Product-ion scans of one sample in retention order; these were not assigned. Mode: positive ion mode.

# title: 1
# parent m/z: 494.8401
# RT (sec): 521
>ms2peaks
[133.0859,76]
[144.0782,26]
[146.0935,21]
[166.0905,23]
[177.1136,45]
[221.1419,22]
[282.2786,100]
[283.2828,30]
[333.1875,33]
[377.2147,20]

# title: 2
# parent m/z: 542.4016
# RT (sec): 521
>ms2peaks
[187.0983,3]
[311.2948,3]
[542.4011,100]

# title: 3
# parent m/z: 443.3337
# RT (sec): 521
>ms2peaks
[311.2942,15]
[325.3101,100]
[326.3117,32]
[327.3147,5]
[443.3330,59]

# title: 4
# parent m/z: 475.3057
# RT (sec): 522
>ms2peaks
[102.0690,5]
[133.0870,8]
[177.1129,5]
[188.1054,5]
[189.0406,5]
[238.1616,7]
[282.2786,100]
[283.2808,23]
[472.3021,6]
[473.3482,6]
[475.3044,79]

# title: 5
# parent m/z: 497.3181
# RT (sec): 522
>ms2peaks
[133.0853,9]
[177.1129,14]
[497.3167,100]

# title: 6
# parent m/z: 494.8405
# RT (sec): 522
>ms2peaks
[133.0850,57]
[144.0765,21]
[177.1106,40]
[282.2788,100]
[283.2803,43]
[289.1603,33]
[333.1858,36]
[377.2153,31]

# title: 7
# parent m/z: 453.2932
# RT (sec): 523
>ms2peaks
[133.0894,11]
[451.3047,8]
[453.2926,100]

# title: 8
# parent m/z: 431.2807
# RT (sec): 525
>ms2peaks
[177.1077,13]
[282.2788,28]
[311.2947,36]
[312.3013,13]
[339.3243,24]
[429.3098,8]
[431.2813,100]

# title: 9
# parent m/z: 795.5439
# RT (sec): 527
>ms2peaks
[133.0873,1]
[177.1160,1]
[795.5446,100]

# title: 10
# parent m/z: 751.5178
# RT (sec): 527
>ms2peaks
[133.0857,1]
[311.3004,1]
[751.5176,100]

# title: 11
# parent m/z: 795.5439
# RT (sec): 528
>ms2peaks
[177.1102,1]
[795.5436,100]

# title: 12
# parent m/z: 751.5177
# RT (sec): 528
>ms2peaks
[750.5712,1]
[751.5173,100]

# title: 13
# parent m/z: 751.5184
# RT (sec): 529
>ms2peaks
[133.0819,1]
[751.5179,100]

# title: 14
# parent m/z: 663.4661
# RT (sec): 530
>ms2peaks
[662.9302,1]
[663.4653,100]
[663.6058,1]

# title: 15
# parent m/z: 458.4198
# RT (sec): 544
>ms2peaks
[339.3260,100]
[340.3291,28]
[341.3325,4]
[456.3999,3]
[458.4183,15]

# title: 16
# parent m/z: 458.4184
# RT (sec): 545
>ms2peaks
[339.3248,100]
[340.3286,29]
[341.3301,4]
[456.4009,5]
[458.4151,13]

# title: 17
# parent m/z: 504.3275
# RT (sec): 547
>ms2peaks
[133.0854,4]
[177.1105,6]
[311.2929,4]
[504.3266,100]

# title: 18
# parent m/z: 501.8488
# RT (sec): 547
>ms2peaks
[133.0846,88]
[144.0768,100]
[177.1135,57]
[311.2943,46]
[333.1893,39]
[377.2225,86]
[481.2588,36]
[499.3754,35]

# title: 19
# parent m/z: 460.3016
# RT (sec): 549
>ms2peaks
[133.0868,12]
[325.3136,11]
[339.3255,49]
[377.2119,10]
[460.3003,100]

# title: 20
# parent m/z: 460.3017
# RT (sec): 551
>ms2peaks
[133.0853,10]
[177.1078,9]
[311.2925,21]
[312.3046,9]
[325.3094,9]
[339.3264,35]
[340.3317,12]
[460.3004,100]

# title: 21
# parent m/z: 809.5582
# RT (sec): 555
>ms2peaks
[133.0850,1]
[184.0725,1]
[311.2921,2]
[471.2430,1]
[809.5569,100]

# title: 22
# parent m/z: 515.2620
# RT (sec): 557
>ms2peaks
[142.9386,11]
[395.3109,8]
[396.3185,3]
[411.3123,2]
[435.3047,4]
[515.2616,100]

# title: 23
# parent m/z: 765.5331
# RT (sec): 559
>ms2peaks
[311.2945,2]
[765.5321,100]

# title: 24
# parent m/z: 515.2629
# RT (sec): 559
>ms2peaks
[133.0858,4]
[142.9387,10]
[239.1481,4]
[395.3127,7]
[396.3127,3]
[435.3059,4]
[515.2630,100]

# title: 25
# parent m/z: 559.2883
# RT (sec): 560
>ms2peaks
[142.9397,2]
[435.3023,1]
[439.3370,9]
[440.3434,3]
[479.3341,4]
[480.3194,1]
[559.2884,100]

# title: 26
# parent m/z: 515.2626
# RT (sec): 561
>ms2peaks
[133.0862,11]
[142.9383,13]
[177.1127,9]
[239.1521,6]
[395.3124,7]
[435.3021,7]
[513.3405,3]
[515.2612,100]

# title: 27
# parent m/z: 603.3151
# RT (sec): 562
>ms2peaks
[142.9388,2]
[483.3667,8]
[484.3707,1]
[499.3564,1]
[523.3547,3]
[524.3636,1]
[603.3151,100]

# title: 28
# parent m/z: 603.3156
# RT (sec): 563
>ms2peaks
[483.3645,7]
[484.3707,2]
[499.3554,1]
[523.3597,3]
[603.3154,100]

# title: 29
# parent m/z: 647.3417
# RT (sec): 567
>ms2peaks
[239.0871,2]
[527.3885,5]
[528.3937,2]
[567.3848,2]
[647.3412,100]

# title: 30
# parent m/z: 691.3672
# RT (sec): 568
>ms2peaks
[571.4101,6]
[572.4256,2]
[591.4252,1]
[691.3659,100]

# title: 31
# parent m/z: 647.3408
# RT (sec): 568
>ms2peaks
[527.3889,5]
[567.3802,2]
[647.3419,100]

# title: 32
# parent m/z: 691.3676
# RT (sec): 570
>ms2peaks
[571.4193,4]
[572.4144,1]
[590.4301,1]
[691.3670,100]

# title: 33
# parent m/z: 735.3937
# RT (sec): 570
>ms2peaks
[377.3064,1]
[615.4435,2]
[634.4532,2]
[635.4589,2]
[735.3937,100]

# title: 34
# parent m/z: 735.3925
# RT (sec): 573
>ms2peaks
[379.2853,4]
[615.4425,2]
[634.4644,2]
[635.4630,2]
[733.4663,2]
[735.3922,100]

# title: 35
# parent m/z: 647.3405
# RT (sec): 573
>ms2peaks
[133.0854,4]
[527.3907,8]
[647.3390,100]

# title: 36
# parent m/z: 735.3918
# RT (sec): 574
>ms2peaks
[369.2952,3]
[615.4462,3]
[735.3917,100]

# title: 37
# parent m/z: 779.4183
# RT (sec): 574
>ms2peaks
[184.0732,17]
[369.2999,5]
[678.4844,5]
[779.4186,100]

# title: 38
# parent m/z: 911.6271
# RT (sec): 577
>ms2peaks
[177.1141,4]
[911.6288,100]

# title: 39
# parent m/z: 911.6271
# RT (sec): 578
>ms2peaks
[133.0871,4]
[911.6257,100]

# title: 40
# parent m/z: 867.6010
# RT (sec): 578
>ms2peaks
[133.0858,2]
[867.6008,100]

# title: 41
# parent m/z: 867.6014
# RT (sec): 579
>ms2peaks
[867.6015,100]

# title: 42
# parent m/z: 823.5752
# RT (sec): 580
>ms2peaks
[823.5742,100]

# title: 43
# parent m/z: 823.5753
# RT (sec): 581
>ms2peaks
[133.0863,1]
[823.5739,100]

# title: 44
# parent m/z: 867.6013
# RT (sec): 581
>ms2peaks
[867.5996,100]

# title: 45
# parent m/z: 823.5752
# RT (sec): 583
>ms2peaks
[823.5735,100]

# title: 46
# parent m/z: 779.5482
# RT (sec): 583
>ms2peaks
[133.0880,1]
[177.1152,1]
[184.0730,4]
[221.1443,1]
[779.5475,100]

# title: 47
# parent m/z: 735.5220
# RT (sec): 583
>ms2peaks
[133.0894,2]
[177.1130,2]
[184.0746,2]
[311.2972,3]
[735.5200,100]

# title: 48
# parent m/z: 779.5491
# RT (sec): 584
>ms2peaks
[133.0871,1]
[177.1133,1]
[184.0731,5]
[775.5900,1]
[779.5485,100]

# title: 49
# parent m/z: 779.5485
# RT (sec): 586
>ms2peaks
[184.0743,5]
[694.9666,2]
[779.5480,100]

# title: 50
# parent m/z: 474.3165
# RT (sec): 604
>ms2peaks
[133.0867,12]
[377.2097,13]
[471.3637,63]
[472.3677,44]
[474.3134,100]

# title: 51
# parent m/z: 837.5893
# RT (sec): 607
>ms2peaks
[177.1108,1]
[837.5896,100]

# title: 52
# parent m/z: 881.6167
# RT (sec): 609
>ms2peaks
[881.6164,100]

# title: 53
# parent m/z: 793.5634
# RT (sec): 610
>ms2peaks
[133.0862,2]
[793.5637,100]

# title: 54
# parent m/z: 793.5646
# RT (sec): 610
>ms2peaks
[793.4150,1]
[793.5640,100]
[794.0370,1]

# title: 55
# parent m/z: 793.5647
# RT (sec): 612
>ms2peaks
[133.0855,1]
[177.1104,1]
[184.0735,1]
[790.6097,1]
[791.1650,1]
[793.5645,100]

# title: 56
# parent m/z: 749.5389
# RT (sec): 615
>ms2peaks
[133.0864,1]
[184.0735,1]
[747.5986,1]
[749.5385,100]

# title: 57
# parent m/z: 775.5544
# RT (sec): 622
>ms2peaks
[184.0764,3]
[772.5145,3]
[775.5524,100]

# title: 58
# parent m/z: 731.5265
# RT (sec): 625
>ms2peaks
[184.0716,3]
[731.5253,100]

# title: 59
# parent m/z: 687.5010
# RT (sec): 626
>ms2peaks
[283.2617,4]
[687.5002,100]

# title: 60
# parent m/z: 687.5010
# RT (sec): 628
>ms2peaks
[133.0861,4]
[177.1187,4]
[283.2656,3]
[684.6021,3]
[687.4996,100]

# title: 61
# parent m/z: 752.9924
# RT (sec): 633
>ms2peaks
[133.0865,10]
[144.0800,9]
[145.1223,5]
[188.1057,4]
[752.9880,100]

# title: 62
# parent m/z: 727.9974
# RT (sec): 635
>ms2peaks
[133.0867,56]
[144.0772,66]
[166.0912,30]
[177.1120,100]
[188.1022,31]
[210.1167,25]
[221.1334,37]
[289.1622,20]

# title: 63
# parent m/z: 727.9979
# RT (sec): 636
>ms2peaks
[133.0862,100]
[144.0763,73]
[177.1140,74]
[221.1369,45]
[377.2099,62]
[419.2334,45]

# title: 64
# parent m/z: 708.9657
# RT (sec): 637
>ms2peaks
[133.0842,4]
[144.0790,3]
[166.0892,7]
[177.1152,6]
[188.1020,5]
[309.2805,13]
[310.2833,5]
[311.2940,13]
[323.2588,4]
[708.9620,100]

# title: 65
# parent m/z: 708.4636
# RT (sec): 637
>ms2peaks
[133.0855,7]
[144.0768,5]
[166.0895,6]
[177.1130,4]
[188.1049,2]
[210.1200,3]
[232.1327,2]
[309.2798,11]
[310.2829,3]
[311.2964,6]
[323.2570,4]
[377.2132,2]
[706.5988,5]
[708.4612,100]

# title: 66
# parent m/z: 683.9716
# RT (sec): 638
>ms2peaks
[133.0860,100]
[144.0766,46]
[166.0890,32]
[177.1123,87]
[188.1042,47]
[221.1382,28]
[232.1287,22]
[283.2639,69]
[309.2869,22]
[325.2743,35]
[333.1903,28]
[375.1982,21]
[377.2150,28]

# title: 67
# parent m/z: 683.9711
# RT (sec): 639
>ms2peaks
[133.0869,100]
[144.0762,42]
[166.0907,39]
[177.1132,52]
[188.1033,36]
[210.1155,23]
[221.1402,36]
[232.1315,27]
[283.2625,85]
[289.1608,27]
[297.2441,25]
[311.2930,40]
[323.2509,34]
[325.2757,24]
[333.1908,35]
[377.2124,37]
[419.2271,29]
[421.2403,30]

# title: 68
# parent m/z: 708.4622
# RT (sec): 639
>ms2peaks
[133.0861,8]
[144.0771,9]
[166.0912,7]
[177.1121,6]
[307.2685,6]
[309.2775,21]
[310.2766,7]
[311.2918,13]
[323.2574,14]
[325.2791,6]
[377.2142,6]
[706.5927,7]
[708.4612,100]

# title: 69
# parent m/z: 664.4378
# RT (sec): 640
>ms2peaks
[133.0866,6]
[144.0764,5]
[166.0919,5]
[177.1118,6]
[221.1373,5]
[377.2141,5]
[664.4358,100]

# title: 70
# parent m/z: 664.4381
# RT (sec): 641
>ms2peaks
[133.0862,9]
[144.0784,4]
[166.0909,2]
[177.1127,4]
[221.1377,2]
[289.1652,3]
[664.4377,100]

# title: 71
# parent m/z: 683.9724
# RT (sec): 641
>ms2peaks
[133.0861,100]
[144.0760,56]
[166.0898,73]
[177.1138,65]
[283.2635,60]
[284.2688,33]
[325.2702,83]

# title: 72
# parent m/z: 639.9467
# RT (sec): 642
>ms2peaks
[133.0852,67]
[144.0766,80]
[146.0933,33]
[166.0906,80]
[177.1127,100]
[188.1036,32]
[199.0932,23]
[221.1412,29]
[289.1641,33]
[309.2800,34]
[333.1860,46]
[377.2134,27]
[485.3390,28]
[499.2606,26]
[499.3596,24]
[523.2635,27]

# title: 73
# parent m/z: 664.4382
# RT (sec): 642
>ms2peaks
[133.0853,6]
[144.0779,3]
[166.0920,3]
[177.1119,4]
[377.2150,3]
[664.4377,100]

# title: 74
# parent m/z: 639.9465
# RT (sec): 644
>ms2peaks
[133.0863,96]
[144.0782,100]
[166.0886,77]
[177.1154,70]
[188.1033,65]
[221.1421,37]
[253.2152,37]
[265.1654,29]
[281.2460,34]
[282.2532,29]
[333.1868,44]
[377.2216,40]
[421.2363,43]
[613.3417,32]

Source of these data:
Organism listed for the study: Homo sapiens
Instrument: maXis
Health: no asthma
Material: child mattress dust
Study: Mattress Dust
Accession: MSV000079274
